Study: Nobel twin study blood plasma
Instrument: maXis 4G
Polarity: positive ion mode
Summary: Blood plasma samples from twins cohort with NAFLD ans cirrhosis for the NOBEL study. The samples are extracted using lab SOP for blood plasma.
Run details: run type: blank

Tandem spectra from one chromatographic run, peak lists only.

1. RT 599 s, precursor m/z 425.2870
86.0989; 3 | 131.0485; 4 | 132.9946; 3 | 143.0665; 3 | 149.0181; 5 | 163.0909; 4 | 184.0798; 7 | 189.0049; 3 | 191.1854; 3 | 263.2507; 4 | 265.1352; 5 | 293.1401; 3 | 297.1228; 3 | 301.1418; 3 | 305.1272; 3 | 305.2576; 3 | 315.1593; 7 | 325.0330; 3 | 344.9613; 3 | 358.1924; 3 | 423.2375; 5 | 425.2889; 100

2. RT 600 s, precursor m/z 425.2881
77.0130; 3 | 85.0633; 4 | 85.0977; 3 | 99.0849; 4 | 113.0965; 3 | 128.1168; 5 | 145.1016; 3 | 165.0512; 3 | 171.0026; 6 | 184.1248; 4 | 185.1160; 3 | 219.2104; 4 | 262.2659; 4 | 282.1382; 3 | 341.2169; 4 | 346.9514; 4 | 374.1753; 4 | 384.0242; 5 | 387.2846; 3 | 406.3055; 4 | 407.3238; 3 | 425.2874; 100

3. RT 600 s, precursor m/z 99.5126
77.9989; 7 | 80.0475; 6 | 87.0028; 13 | 88.0043; 7 | 90.9468; 6 | 96.0090; 7 | 97.0098; 100 | 98.0071; 7

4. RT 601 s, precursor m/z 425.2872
85.0651; 2 | 86.0998; 2 | 109.1002; 3 | 123.0823; 2 | 139.0713; 1 | 147.1178; 2 | 149.0948; 2 | 184.0734; 5 | 203.0967; 3 | 265.0124; 1 | 315.1505; 4 | 328.0680; 1 | 337.1552; 1 | 346.9618; 2 | 370.1711; 2 | 396.7221; 2 | 408.1158; 2 | 409.3456; 2 | 410.3600; 2 | 416.3092; 2 | 423.2480; 2 | 425.2873; 100

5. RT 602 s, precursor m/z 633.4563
133.0839; 3 | 209.0102; 2 | 210.8524; 3 | 223.0652; 4 | 224.0644; 3 | 225.0396; 3 | 265.0206; 2 | 266.9981; 3 | 291.2647; 2 | 297.0544; 3 | 299.0616; 4 | 300.0606; 5 | 301.0630; 5 | 326.9692; 2 | 333.2865; 3 | 407.3073; 2 | 558.0249; 3 | 590.2211; 2 | 630.2981; 2 | 631.3859; 2 | 631.4384; 5 | 633.4536; 100

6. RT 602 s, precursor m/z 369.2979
119.0482; 4 | 124.0464; 4 | 125.1306; 3 | 169.1187; 3 | 209.0692; 4 | 236.9522; 4 | 238.9092; 3 | 240.0099; 4 | 281.1172; 10 | 289.0019; 3 | 309.1398; 4 | 311.2960; 4 | 315.1508; 3 | 315.2175; 3 | 315.3010; 3 | 324.3301; 3 | 337.1790; 8 | 338.1878; 8 | 353.2065; 4 | 367.0479; 3 | 367.2272; 17 | 369.2980; 100

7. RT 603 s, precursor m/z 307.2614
84.0083; 16 | 113.0593; 15 | 121.0982; 15 | 123.0335; 15 | 127.0726; 12 | 158.9606; 15 | 162.9648; 7 | 167.9979; 9 | 202.8598; 9 | 208.0221; 6 | 230.9928; 9 | 233.1144; 12 | 245.0701; 13 | 246.0146; 5 | 305.2452; 40 | 307.2579; 100

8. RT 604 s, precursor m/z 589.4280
175.1318; 2 | 184.0773; 3 | 190.1382; 1 | 200.9765; 1 | 231.9937; 1 | 263.1618; 2 | 264.1555; 1 | 299.1131; 1 | 305.2484; 2 | 307.2637; 4 | 309.2023; 2 | 315.1079; 1 | 328.1930; 2 | 362.0076; 1 | 426.3193; 2 | 445.6971; 2 | 485.1773; 2 | 559.3989; 2 | 586.4761; 1 | 587.1818; 3 | 587.3146; 2 | 589.4288; 100

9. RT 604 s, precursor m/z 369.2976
85.0747; 2 | 86.0639; 5 | 106.0882; 3 | 115.0730; 3 | 121.1048; 2 | 157.0177; 3 | 163.0761; 4 | 191.0743; 3 | 211.0241; 3 | 267.1024; 3 | 307.0453; 3 | 307.2555; 3 | 315.1581; 5 | 324.3297; 3 | 325.2065; 3 | 337.1791; 19 | 338.1838; 6 | 352.2117; 7 | 353.2097; 6 | 354.2095; 5 | 367.2287; 40 | 369.2998; 100

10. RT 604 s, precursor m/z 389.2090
89.0580; 6 | 112.9887; 3 | 137.0596; 4 | 144.0122; 4 | 146.1040; 4 | 149.0215; 3 | 157.0196; 3 | 184.0715; 3 | 195.1159; 4 | 199.1486; 7 | 215.0470; 5 | 247.2109; 3 | 269.2435; 3 | 302.9012; 3 | 367.1407; 3 | 368.9345; 3 | 369.3046; 4 | 370.2834; 4 | 371.3050; 4 | 374.1891; 10 | 387.2069; 4 | 389.2114; 100

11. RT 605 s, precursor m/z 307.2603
80.9463; 7 | 81.0684; 8 | 84.0890; 12 | 97.0669; 12 | 111.1180; 8 | 123.0793; 7 | 145.1011; 5 | 156.9379; 6 | 168.0023; 11 | 186.1022; 7 | 207.1015; 9 | 215.1330; 7 | 236.8831; 11 | 237.1082; 7 | 267.0955; 11 | 288.1576; 10 | 288.2414; 3 | 305.1545; 10 | 305.2460; 32 | 307.2616; 100

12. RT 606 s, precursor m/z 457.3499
86.0978; 1 | 129.0842; 1 | 135.0987; 1 | 138.0987; 1 | 142.9446; 1 | 145.1032; 1 | 177.0607; 1 | 184.0676; 1 | 190.0171; 1 | 203.0911; 1 | 249.1864; 1 | 279.2192; 1 | 282.2843; 1 | 288.2159; 1 | 313.2794; 3 | 417.2026; 2 | 435.7789; 1 | 441.3271; 1 | 455.2062; 1 | 455.2979; 1 | 455.3392; 1 | 457.3521; 100
